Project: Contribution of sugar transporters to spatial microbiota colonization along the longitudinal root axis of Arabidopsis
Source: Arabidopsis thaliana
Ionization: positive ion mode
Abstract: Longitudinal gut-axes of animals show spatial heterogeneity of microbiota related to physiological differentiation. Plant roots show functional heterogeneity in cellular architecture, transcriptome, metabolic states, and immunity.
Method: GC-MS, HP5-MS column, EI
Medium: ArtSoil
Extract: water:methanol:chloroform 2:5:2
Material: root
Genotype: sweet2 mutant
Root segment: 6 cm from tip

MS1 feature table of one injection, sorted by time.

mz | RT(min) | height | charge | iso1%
177.1 | 5.37 | 1.1e4 | 1 | 13
216.0 | 5.37 | 8.6e3 | 1 | 15
123.0 | 5.37 | 8.5e3 | - | -
146.1 | 5.37 | 8.1e3 | - | -
156.0 | 5.37 | 7.9e3 | - | -
125.0 | 5.37 | 7.5e3 | - | -
137.0 | 5.37 | 6.5e3 | 1 | 14
105.0 | 5.37 | 6.1e3 | - | -
90.0 | 5.37 | 5.8e3 | - | -
96.0 | 5.37 | 5.7e3 | - | -
124.0 | 5.37 | 3.4e3 | - | -
111.0 | 5.37 | 2.7e3 | - | -
181.0 | 5.37 | 2.4e3 | 1 | 19
121.0 | 5.37 | 1.5e3 | - | -
170.0 | 5.37 | 1.5e3 | - | -
231.0 | 5.38 | 3.2e3 | 1 | 23
228.0 | 5.38 | 1.6e3 | - | -
101.0 | 5.40 | 4.4e3 | - | -
178.9 | 5.41 | 1.5e3 | - | -
207.0 | 5.41 | 1.2e4 | 1 | 21
265.0 | 5.41 | 1.1e4 | 1 | 29
249.0 | 5.41 | 6.0e3 | 1 | 28
176.9 | 5.41 | 2.7e3 | - | -
250.9 | 5.41 | 2.6e3 | - | -
140.0 | 5.41 | 2.5e3 | - | -
176.0 | 5.41 | 2.2e3 | - | -
174.0 | 5.41 | 2.0e3 | - | -
129.0 | 5.41 | 1.6e3 | - | -
205.0 | 5.42 | 1.2e4 | 1 | 24
175.0 | 5.42 | 8.2e3 | - | -
262.1 | 5.42 | 7.0e3 | - | -
159.1 | 5.42 | 5.9e3 | - | -
189.0 | 5.42 | 5.5e3 | - | -
161.0 | 5.42 | 1.8e3 | - | -
189.9 | 5.42 | 1.6e3 | - | -
160.0 | 5.42 | 6.4e3 | - | -
61.0 | 5.45 | 1.0e4 | - | -
186.0 | 5.45 | 4.1e3 | - | -
198.0 | 5.45 | 3.6e3 | - | -
146.1 | 5.47 | 6.2e3 | - | -
144.0 | 5.48 | 3.4e3 | - | -
89.0 | 5.48 | 5.4e3 | - | -
120.0 | 5.50 | 2.5e3 | - | -
121.1 | 5.50 | 5.0e3 | 1 | 14
98.1 | 5.52 | 1.1e4 | - | -
112.0 | 5.52 | 6.1e3 | - | -
83.0 | 5.52 | 3.5e3 | - | -
65.0 | 5.52 | 1.4e3 | - | -
82.0 | 5.52 | 1.4e3 | - | -
156.0 | 5.52 | 1.3e3 | - | -
155.0 | 5.53 | 6.1e3 | - | -
81.0 | 5.53 | 5.4e3 | - | -
170.0 | 5.53 | 2.0e3 | - | -
161.0 | 5.53 | 1.8e3 | - | -
235.1 | 5.53 | 3.6e3 | 1 | 21
205.0 | 5.54 | 1.3e3 | - | -
105.0 | 5.56 | 5.2e3 | - | -
120.0 | 5.56 | 2.2e3 | - | -
128.1 | 5.58 | 8.6e3 | - | -
66.9 | 5.59 | 2.4e3 | - | -
173.0 | 5.59 | 1.3e3 | - | -
95.0 | 5.61 | 1.8e3 | - | -
143.9 | 5.63 | 1.6e3 | - | -
157.0 | 5.64 | 4.0e3 | - | -
265.0 | 5.64 | 2.7e3 | 1 | 31
248.9 | 5.64 | 2.1e3 | - | -
192.9 | 5.64 | 1.4e3 | - | -
129.0 | 5.64 | 3.8e3 | - | -
84.1 | 5.67 | 1.1e4 | - | -
119.0 | 5.67 | 9.5e3 | - | -
98.1 | 5.67 | 7.7e3 | - | -
112.1 | 5.67 | 4.7e3 | - | -
99.1 | 5.67 | 4.1e3 | - | -
156.1 | 5.67 | 2.1e3 | - | -
84.1 | 5.73 | 9.6e3 | - | -
99.1 | 5.73 | 6.7e3 | - | -
98.1 | 5.73 | 4.4e3 | - | -
167.0 | 5.74 | 3.2e3 | 1 | 19
155.0 | 5.74 | 2.5e3 | - | -
220.0 | 5.74 | 1.9e3 | - | -
163.0 | 5.74 | 2.6e3 | - | -
136.9 | 5.74 | 1.9e3 | - | -
274.0 | 5.74 | 1.9e3 | 1 | 18
211.9 | 5.74 | 1.8e3 | - | -
208.0 | 5.75 | 1.9e3 | - | -
66.9 | 5.76 | 2.6e3 | - | -
141.1 | 5.76 | 2.1e3 | - | -
111.0 | 5.76 | 1.7e3 | - | -
156.1 | 5.76 | 2.7e3 | - | -
99.1 | 5.81 | 6.9e3 | - | -
98.1 | 5.81 | 4.8e3 | - | -
129.1 | 5.81 | 4.0e3 | - | -
116.0 | 5.81 | 2.9e3 | - | -
190.1 | 5.83 | 4.4e3 | - | -
205.0 | 5.83 | 1.5e3 | - | -
251.0 | 5.84 | 3.3e3 | 1 | 9
150.0 | 5.86 | 3.9e3 | - | -
151.0 | 5.86 | 2.1e3 | - | -
142.0 | 5.86 | 2.5e3 | - | -
86.0 | 5.86 | 8.7e3 | - | -
160.0 | 5.86 | 5.5e3 | 1 | 15
66.9 | 5.87 | 2.4e3 | - | -
219.0 | 5.87 | 2.6e3 | - | -
187.1 | 5.88 | 1.5e3 | - | -
197.0 | 5.93 | 4.3e3 | 1 | 21
120.0 | 5.93 | 3.1e3 | - | -
241.0 | 5.94 | 3.9e3 | 1 | 15
137.0 | 5.94 | 2.2e3 | - | -
121.9 | 5.95 | 7.7e3 | 1 | 16
136.0 | 5.95 | 6.0e3 | - | -
95.0 | 5.95 | 1.8e3 | - | -
92.0 | 5.95 | 1.7e3 | - | -
181.0 | 5.95 | 4.2e3 | - | -
68.0 | 5.96 | 1.4e3 | - | -
247.0 | 5.97 | 3.6e3 | - | -
263.0 | 5.97 | 3.2e3 | 1 | 28
210.9 | 5.97 | 1.7e3 | - | -
248.9 | 5.97 | 1.5e3 | - | -
279.0 | 5.97 | 8.0e3 | - | -
193.0 | 5.97 | 4.8e3 | 1 | 18
189.0 | 5.97 | 4.4e3 | - | -
265.0 | 5.97 | 2.7e3 | 1 | 30
176.9 | 5.97 | 2.7e3 | - | -
280.0 | 5.97 | 2.6e3 | - | -
281.0 | 5.97 | 2.0e3 | - | -
205.0 | 5.97 | 1.9e3 | - | -
175.0 | 5.97 | 1.3e3 | - | -
154.0 | 5.98 | 3.2e3 | - | -
155.0 | 5.99 | 1.3e3 | - | -
115.1 | 6.00 | 4.7e3 | - | -
97.0 | 6.00 | 4.2e3 | - | -
171.1 | 6.00 | 3.4e3 | 1 | 21
99.1 | 6.03 | 5.1e3 | - | -
98.0 | 6.04 | 4.3e3 | - | -
174.0 | 6.09 | 7.6e3 | - | -
228.1 | 6.09 | 5.9e3 | 1 | 15
128.1 | 6.11 | 4.6e3 | - | -
83.1 | 6.11 | 2.1e3 | - | -
95.0 | 6.11 | 1.9e3 | - | -
97.0 | 6.11 | 5.0e3 | - | -
111.0 | 6.11 | 1.5e3 | - | -
98.1 | 6.13 | 8.4e3 | - | -
166.0 | 6.14 | 3.7e3 | 1 | 21
99.1 | 6.14 | 1.0e4 | - | -
155.1 | 6.14 | 2.2e3 | - | -
83.1 | 6.15 | 4.9e3 | - | -
170.2 | 6.15 | 4.5e3 | - | -
68.1 | 6.15 | 2.4e3 | - | -
174.0 | 6.16 | 8.3e3 | - | -
112.1 | 6.17 | 9.0e3 | - | -
189.0 | 6.17 | 7.3e3 | - | -
141.0 | 6.17 | 1.4e3 | - | -
193.0 | 6.17 | 8.6e3 | 1 | 20
246.9 | 6.17 | 6.8e3 | - | -
177.0 | 6.17 | 5.2e3 | 1 | 16
263.0 | 6.17 | 5.0e3 | - | -
265.0 | 6.17 | 4.2e3 | - | -
140.0 | 6.17 | 4.0e3 | - | -
281.0 | 6.17 | 3.4e3 | 1 | 28
205.0 | 6.17 | 2.9e3 | - | -
211.0 | 6.17 | 2.5e3 | - | -
156.1 | 6.17 | 2.1e3 | - | -
247.9 | 6.17 | 2.0e3 | - | -
175.0 | 6.17 | 2.0e3 | - | -
162.9 | 6.17 | 2.0e3 | - | -
203.0 | 6.17 | 1.8e3 | - | -
264.0 | 6.17 | 1.6e3 | - | -
123.9 | 6.17 | 1.5e3 | - | -
266.0 | 6.17 | 1.3e3 | - | -
82.0 | 6.17 | 1.3e3 | - | -
280.1 | 6.17 | 4.8e3 | - | -
248.9 | 6.17 | 2.0e3 | 1 | 25
124.1 | 6.17 | 1.4e3 | - | -
187.1 | 6.18 | 5.9e3 | 1 | 14
104.0 | 6.18 | 3.1e3 | - | -
145.0 | 6.18 | 2.7e3 | - | -
256.0 | 6.18 | 2.1e3 | 1 | 21
84.1 | 6.21 | 8.0e3 | - | -
113.1 | 6.21 | 7.2e3 | - | -
99.0 | 6.21 | 4.1e3 | - | -
112.1 | 6.21 | 3.7e3 | - | -
170.1 | 6.21 | 1.7e3 | - | -
155.0 | 6.21 | 1.4e3 | - | -
66.9 | 6.21 | 3.4e3 | - | -
88.0 | 6.22 | 9.3e3 | - | -
101.0 | 6.22 | 4.6e3 | - | -
116.1 | 6.22 | 3.8e3 | - | -
102.0 | 6.22 | 3.8e3 | - | -
115.0 | 6.22 | 3.6e3 | - | -
175.0 | 6.22 | 1.8e3 | - | -
203.0 | 6.22 | 1.6e3 | - | -
129.0 | 6.22 | 3.6e3 | - | -
174.1 | 6.27 | 8.0e3 | - | -
189.0 | 6.27 | 1.4e3 | - | -
285.0 | 6.27 | 1.5e3 | - | -
221.1 | 6.29 | 5.5e3 | 1 | 23
251.0 | 6.29 | 3.0e3 | 1 | 13
197.0 | 6.29 | 2.9e3 | - | -
83.0 | 6.31 | 2.1e3 | - | -
132.0 | 6.31 | 8.4e3 | - | -
